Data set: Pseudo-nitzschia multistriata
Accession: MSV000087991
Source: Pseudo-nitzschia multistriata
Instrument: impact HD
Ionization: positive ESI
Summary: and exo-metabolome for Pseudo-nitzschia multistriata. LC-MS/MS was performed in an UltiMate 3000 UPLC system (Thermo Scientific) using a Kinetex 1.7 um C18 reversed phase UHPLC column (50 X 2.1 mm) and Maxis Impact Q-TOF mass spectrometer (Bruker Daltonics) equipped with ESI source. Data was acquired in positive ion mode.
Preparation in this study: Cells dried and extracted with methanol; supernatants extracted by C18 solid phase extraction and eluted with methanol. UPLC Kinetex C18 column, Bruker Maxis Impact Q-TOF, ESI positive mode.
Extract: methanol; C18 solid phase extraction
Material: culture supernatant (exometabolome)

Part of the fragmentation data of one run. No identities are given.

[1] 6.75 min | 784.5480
122.059 / 999; 123.063 / 135; 124.050 / 310; 125.053 / 39; 495.259 / 81; 551.325 / 94; 555.401 / 38; 607.390 / 154; 663.454 / 76; 664.457 / 41

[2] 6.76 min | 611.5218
123.004 / 75; 165.021 / 45; 181.056 / 58; 193.060 / 40; 307.131 / 37; 311.132 / 44; 325.146 / 57; 609.354 / 65; 609.504 / 999; 611.522 / 909

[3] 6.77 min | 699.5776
123.004 / 6; 197.054 / 6; 209.057 / 6; 237.089 / 6; 311.128 / 6; 329.145 / 5; 383.151 / 6; 697.554 / 7; 699.577 / 999

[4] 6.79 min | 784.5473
118.085 / 35; 122.059 / 999; 123.063 / 69; 124.051 / 341; 495.265 / 73; 551.328 / 102; 552.330 / 88; 607.389 / 129; 608.396 / 34; 663.453 / 66

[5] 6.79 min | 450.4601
123.043 / 127; 193.061 / 138; 209.057 / 85; 237.090 / 97; 279.137 / 89; 368.378 / 999; 369.378 / 219; 391.230 / 78; 448.386 / 239; 450.462 / 254

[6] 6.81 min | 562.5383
89.016 / 280; 107.031 / 48; 123.003 / 39; 133.050 / 365; 151.063 / 82; 177.083 / 160; 195.096 / 999; 196.100 / 119; 559.519 / 54; 560.519 / 37

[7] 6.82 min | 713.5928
123.003 / 14; 133.052 / 10; 137.022 / 17; 195.075 / 13; 197.052 / 11; 255.102 / 13; 397.171 / 10; 687.473 / 12; 711.576 / 31; 713.593 / 999

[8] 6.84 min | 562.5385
89.016 / 424; 107.031 / 51; 133.051 / 471; 151.064 / 112; 177.084 / 83; 195.097 / 999; 196.101 / 86; 282.262 / 80; 559.515 / 107; 560.517 / 63

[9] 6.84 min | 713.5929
197.055 / 11; 209.054 / 14; 235.106 / 11; 237.091 / 12; 253.083 / 11; 267.101 / 11; 311.127 / 11; 710.475 / 11; 711.583 / 36; 713.592 / 999

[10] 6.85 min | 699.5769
123.006 / 39; 195.073 / 35; 197.055 / 24; 337.150 / 24; 353.145 / 28; 399.192 / 22; 696.586 / 21; 697.570 / 23; 697.642 / 20; 699.575 / 999

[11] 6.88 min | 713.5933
137.021 / 20; 166.066 / 16; 255.101 / 19; 311.134 / 16; 351.170 / 15; 383.194 / 15; 688.476 / 19; 711.388 / 17; 711.575 / 150; 713.592 / 999

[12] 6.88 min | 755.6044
88.072 / 15; 94.024 / 15; 197.052 / 30; 211.072 / 16; 255.099 / 20; 283.094 / 14; 351.166 / 17; 753.500 / 16; 753.573 / 16; 755.603 / 999

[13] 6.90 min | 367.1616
165.025 / 286; 179.038 / 883; 209.055 / 635; 223.074 / 317; 235.109 / 565; 237.087 / 999; 284.280 / 380; 311.164 / 346; 365.180 / 619; 367.161 / 597

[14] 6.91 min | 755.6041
94.022 / 13; 123.007 / 15; 197.050 / 17; 209.052 / 15; 211.070 / 17; 311.133 / 17; 325.153 / 18; 753.497 / 13; 753.579 / 18; 755.603 / 999

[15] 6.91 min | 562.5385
89.017 / 274; 123.005 / 150; 133.051 / 302; 177.085 / 199; 195.097 / 999; 197.052 / 147; 209.052 / 166; 282.261 / 170; 559.516 / 317; 560.520 / 188

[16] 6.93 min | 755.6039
94.022 / 9; 123.002 / 11; 197.048 / 10; 223.066 / 10; 284.250 / 12; 337.155 / 8; 395.192 / 9; 397.179 / 7; 753.499 / 12; 755.604 / 999

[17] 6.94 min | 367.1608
121.026 / 337; 123.002 / 339; 179.038 / 337; 181.054 / 368; 209.052 / 728; 235.111 / 339; 237.087 / 999; 365.154 / 306; 365.189 / 455; 367.157 / 311

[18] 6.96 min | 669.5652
133.052 / 6; 134.054 / 6; 137.024 / 5; 237.086 / 10; 325.146 / 6; 329.142 / 5; 349.184 / 6; 365.180 / 7; 667.552 / 24; 669.565 / 999

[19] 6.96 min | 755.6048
94.023 / 22; 209.058 / 10; 210.060 / 11; 237.085 / 17; 283.249 / 11; 329.146 / 14; 367.160 / 10; 399.193 / 13; 753.507 / 12; 755.604 / 999

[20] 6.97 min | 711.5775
237.084 / 17; 255.104 / 18; 495.260 / 23; 551.316 / 32; 607.394 / 20; 608.392 / 17; 663.456 / 15; 687.472 / 16; 709.509 / 15; 711.576 / 999

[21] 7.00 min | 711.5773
181.055 / 12; 223.068 / 15; 284.255 / 18; 495.258 / 24; 551.327 / 31; 607.393 / 32; 664.458 / 13; 687.467 / 13; 709.470 / 19; 711.577 / 999

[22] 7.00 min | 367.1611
123.004 / 659; 177.059 / 630; 179.036 / 464; 179.078 / 424; 193.054 / 478; 209.057 / 644; 237.088 / 999; 307.128 / 495; 365.186 / 561; 367.162 / 573

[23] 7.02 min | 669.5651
193.057 / 9; 197.052 / 9; 221.094 / 9; 223.073 / 12; 251.106 / 10; 283.094 / 10; 311.131 / 8; 329.141 / 10; 667.549 / 183; 669.565 / 999

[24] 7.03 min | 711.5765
123.005 / 8; 181.051 / 10; 209.055 / 8; 495.267 / 9; 551.329 / 12; 552.322 / 9; 608.397 / 8; 687.480 / 10; 709.474 / 10; 711.577 / 999

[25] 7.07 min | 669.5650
181.058 / 25; 197.053 / 28; 209.053 / 40; 223.072 / 25; 323.134 / 44; 351.165 / 25; 353.144 / 29; 667.323 / 26; 667.552 / 905; 669.563 / 999

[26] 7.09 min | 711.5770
123.004 / 20; 237.087 / 19; 311.130 / 20; 329.148 / 15; 551.330 / 19; 607.392 / 30; 687.469 / 25; 709.329 / 16; 709.477 / 29; 711.577 / 999

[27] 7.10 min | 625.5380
393.962 / 11; 475.982 / 12; 477.983 / 15; 540.001 / 33; 541.011 / 14; 558.013 / 12; 622.029 / 219; 623.034 / 80; 624.035 / 24; 625.538 / 999

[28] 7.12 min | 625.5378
455.979 / 10; 475.989 / 10; 477.984 / 17; 540.002 / 38; 541.008 / 10; 558.016 / 12; 622.029 / 178; 623.032 / 63; 624.036 / 13; 625.538 / 999

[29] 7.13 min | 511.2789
123.004 / 102; 123.045 / 81; 142.905 / 999; 151.042 / 64; 181.055 / 106; 223.069 / 70; 235.110 / 67; 251.068 / 85; 509.256 / 106; 509.320 / 64

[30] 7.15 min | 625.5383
475.990 / 10; 477.983 / 10; 540.001 / 26; 541.005 / 9; 558.017 / 9; 622.030 / 174; 623.030 / 61; 623.525 / 17; 624.034 / 18; 625.538 / 999

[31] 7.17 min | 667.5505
137.023 / 11; 181.054 / 10; 237.091 / 10; 440.198 / 15; 496.266 / 36; 497.266 / 13; 552.331 / 25; 608.391 / 11; 665.445 / 12; 667.550 / 999

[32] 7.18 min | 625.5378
393.964 / 12; 455.983 / 9; 477.984 / 16; 540.003 / 25; 541.007 / 13; 558.013 / 12; 622.028 / 184; 623.033 / 73; 623.522 / 58; 625.538 / 999

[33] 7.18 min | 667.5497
136.040 / 25; 284.250 / 5; 440.202 / 9; 495.258 / 10; 496.266 / 28; 497.271 / 6; 552.329 / 19; 553.327 / 8; 608.397 / 12; 667.550 / 999

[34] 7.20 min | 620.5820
89.017 / 173; 133.051 / 417; 239.127 / 535; 393.962 / 228; 413.967 / 195; 415.960 / 180; 475.989 / 165; 477.985 / 454; 540.003 / 999; 558.015 / 313

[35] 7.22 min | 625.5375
475.989 / 17; 477.979 / 20; 539.998 / 52; 541.005 / 13; 558.016 / 20; 622.029 / 285; 623.033 / 106; 623.522 / 214; 624.035 / 24; 625.538 / 999

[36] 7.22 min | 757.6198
94.021 / 7; 123.002 / 9; 137.023 / 8; 223.069 / 10; 255.099 / 12; 309.150 / 12; 399.189 / 9; 755.609 / 11; 755.670 / 9; 757.620 / 999

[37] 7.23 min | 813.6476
137.025 / 11; 153.107 / 20; 193.055 / 15; 209.056 / 10; 283.246 / 30; 284.251 / 23; 367.206 / 10; 385.175 / 9; 810.459 / 11; 813.648 / 999

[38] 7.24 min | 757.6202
137.022 / 18; 163.044 / 10; 193.056 / 14; 223.071 / 11; 237.087 / 13; 253.082 / 12; 295.134 / 13; 341.144 / 11; 755.589 / 14; 757.619 / 999

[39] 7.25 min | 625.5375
393.964 / 23; 477.981 / 46; 540.003 / 88; 541.013 / 34; 558.014 / 30; 622.029 / 551; 623.031 / 213; 623.521 / 999; 624.036 / 45; 625.537 / 823

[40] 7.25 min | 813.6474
195.070 / 12; 209.059 / 10; 283.249 / 38; 284.249 / 31; 285.256 / 16; 385.175 / 14; 810.435 / 10; 811.411 / 12; 811.629 / 10; 813.647 / 999

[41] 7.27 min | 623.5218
331.942 / 15; 351.951 / 10; 393.964 / 17; 415.962 / 9; 455.980 / 13; 475.990 / 12; 477.987 / 21; 540.005 / 77; 558.017 / 29; 623.522 / 999

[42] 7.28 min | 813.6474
123.004 / 17; 153.107 / 29; 283.246 / 61; 284.248 / 11; 311.130 / 20; 483.256 / 18; 810.450 / 21; 811.445 / 17; 811.640 / 12; 813.647 / 999

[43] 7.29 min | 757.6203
94.023 / 46; 123.004 / 66; 193.054 / 60; 209.055 / 51; 253.124 / 45; 255.099 / 46; 265.084 / 43; 381.178 / 38; 427.225 / 58; 757.619 / 999

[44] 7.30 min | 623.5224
351.953 / 7; 393.961 / 14; 413.968 / 13; 455.979 / 9; 475.987 / 17; 477.985 / 21; 540.004 / 70; 541.003 / 10; 558.016 / 20; 623.522 / 999

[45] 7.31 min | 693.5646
137.021 / 14; 193.060 / 17; 197.051 / 19; 209.061 / 14; 211.069 / 30; 237.093 / 23; 329.144 / 24; 691.400 / 13; 691.514 / 23; 693.566 / 999

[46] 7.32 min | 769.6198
108.041 / 24; 209.049 / 6; 237.089 / 7; 283.243 / 22; 284.252 / 11; 323.130 / 10; 325.145 / 6; 685.435 / 29; 686.437 / 11; 769.620 / 999

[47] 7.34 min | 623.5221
331.939 / 6; 393.963 / 12; 413.963 / 8; 455.986 / 9; 475.988 / 10; 477.982 / 22; 540.001 / 71; 541.007 / 9; 558.012 / 15; 623.522 / 999

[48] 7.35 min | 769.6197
108.042 / 12; 195.079 / 5; 235.114 / 7; 283.244 / 16; 284.251 / 9; 285.252 / 6; 685.434 / 14; 686.438 / 6; 766.424 / 11; 769.621 / 999

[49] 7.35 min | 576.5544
89.015 / 274; 90.020 / 46; 123.006 / 41; 133.050 / 532; 151.063 / 95; 177.085 / 110; 193.056 / 31; 195.097 / 999; 196.101 / 102; 307.139 / 35

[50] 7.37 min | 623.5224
393.961 / 10; 413.976 / 10; 415.967 / 11; 455.981 / 11; 475.992 / 11; 477.983 / 23; 540.002 / 74; 558.010 / 21; 621.418 / 8; 623.522 / 999

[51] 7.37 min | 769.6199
108.040 / 20; 109.044 / 7; 123.003 / 8; 137.022 / 5; 195.072 / 6; 283.247 / 16; 284.253 / 15; 285.255 / 7; 685.440 / 22; 769.620 / 999

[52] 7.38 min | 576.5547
89.016 / 340; 107.032 / 56; 123.006 / 86; 133.050 / 439; 151.065 / 127; 177.084 / 140; 195.096 / 999; 196.102 / 52; 197.050 / 44; 211.072 / 46

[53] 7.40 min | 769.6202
108.041 / 21; 211.069 / 8; 283.248 / 12; 284.250 / 12; 329.146 / 7; 381.183 / 6; 685.441 / 16; 686.443 / 9; 766.426 / 10; 769.620 / 999

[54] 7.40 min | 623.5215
331.939 / 58; 351.950 / 50; 393.964 / 71; 455.982 / 48; 475.988 / 74; 477.984 / 109; 540.001 / 298; 558.015 / 98; 621.415 / 36; 623.521 / 999

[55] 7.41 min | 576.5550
89.016 / 317; 107.030 / 103; 123.006 / 111; 133.050 / 470; 151.064 / 61; 177.083 / 89; 195.097 / 999; 196.098 / 78; 209.055 / 51; 574.311 / 62

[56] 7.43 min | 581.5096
123.007 / 5; 137.020 / 5; 209.053 / 7; 237.088 / 8; 309.117 / 6; 578.396 / 7; 579.284 / 6; 579.495 / 107; 579.921 / 5; 581.510 / 999

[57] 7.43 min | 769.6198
102.086 / 19; 108.041 / 37; 123.006 / 18; 283.242 / 17; 439.228 / 13; 685.436 / 41; 686.445 / 23; 766.417 / 12; 767.409 / 17; 769.621 / 999

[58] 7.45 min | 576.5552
89.015 / 163; 123.005 / 124; 133.051 / 274; 137.023 / 109; 195.097 / 999; 197.056 / 111; 209.054 / 129; 271.101 / 125; 283.096 / 145; 283.246 / 160

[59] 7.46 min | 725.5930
495.260 / 83; 496.264 / 23; 551.326 / 84; 552.328 / 37; 607.390 / 57; 608.392 / 24; 685.437 / 487; 686.440 / 190; 687.447 / 37; 725.592 / 999

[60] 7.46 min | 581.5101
123.004 / 40; 165.023 / 12; 193.058 / 12; 237.089 / 17; 307.141 / 15; 411.228 / 12; 579.354 / 21; 579.493 / 999; 579.931 / 11; 581.510 / 951
